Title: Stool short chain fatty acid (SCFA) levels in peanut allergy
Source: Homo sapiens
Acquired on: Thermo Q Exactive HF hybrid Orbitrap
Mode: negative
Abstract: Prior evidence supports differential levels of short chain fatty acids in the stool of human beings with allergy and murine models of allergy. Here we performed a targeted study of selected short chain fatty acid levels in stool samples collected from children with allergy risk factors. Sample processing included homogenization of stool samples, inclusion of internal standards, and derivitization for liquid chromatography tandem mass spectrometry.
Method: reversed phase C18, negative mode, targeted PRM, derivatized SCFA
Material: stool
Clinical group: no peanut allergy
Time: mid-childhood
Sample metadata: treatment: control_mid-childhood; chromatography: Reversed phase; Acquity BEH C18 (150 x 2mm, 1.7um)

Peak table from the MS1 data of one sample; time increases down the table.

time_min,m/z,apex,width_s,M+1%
7.37,240.924,7.4e3,6,-
7.37,452.872,5.9e3,7,-
7.37,296.144,2.1e4,3,-
7.37,285.116,1.0e4,7,-
7.37,267.887,7.1e3,37,-
7.37,264.928,6.3e3,13,-
7.37,259.013,6.0e3,2,-
7.38,189.076,6.2e3,10,-
7.38,311.943,5.8e3,2,-
7.38,243.010,5.7e3,31,-
7.38,359.140,6.2e3,2,-
7.39,187.013,5.9e3,5,-
7.39,360.858,8.8e3,63,-
7.39,315.863,6.0e3,5,-
7.40,245.139,1.2e4,9,-
7.41,340.022,1.7e4,3,-
7.41,357.012,7.5e3,2,-
7.41,160.934,6.7e3,7,-
7.41,371.117,6.5e3,2,-
7.41,318.952,6.1e3,6,-
7.41,249.918,5.8e3,5,-
7.42,369.905,8.0e3,66,-
7.42,159.964,6.5e3,2,-
7.42,234.158,6.4e3,13,-
7.42,341.179,5.8e3,9,-
7.43,259.909,6.5e3,5,-
7.43,215.067,6.0e3,8,-
7.43,163.940,5.7e3,5,-
7.44,160.914,1.5e4,7,-
7.44,322.195,9.9e3,16,-
7.44,242.874,9.8e3,15,-
7.45,174.001,8.8e3,66,-
7.45,265.910,7.2e3,4,-
7.45,209.012,6.0e3,16,-
7.45,287.905,5.8e3,4,-
7.45,369.861,5.7e3,4,-
7.45,322.893,6.5e3,2,-
7.45,227.128,6.1e3,3,-
7.46,166.013,1.2e4,5,-
7.46,244.939,6.7e3,3,-
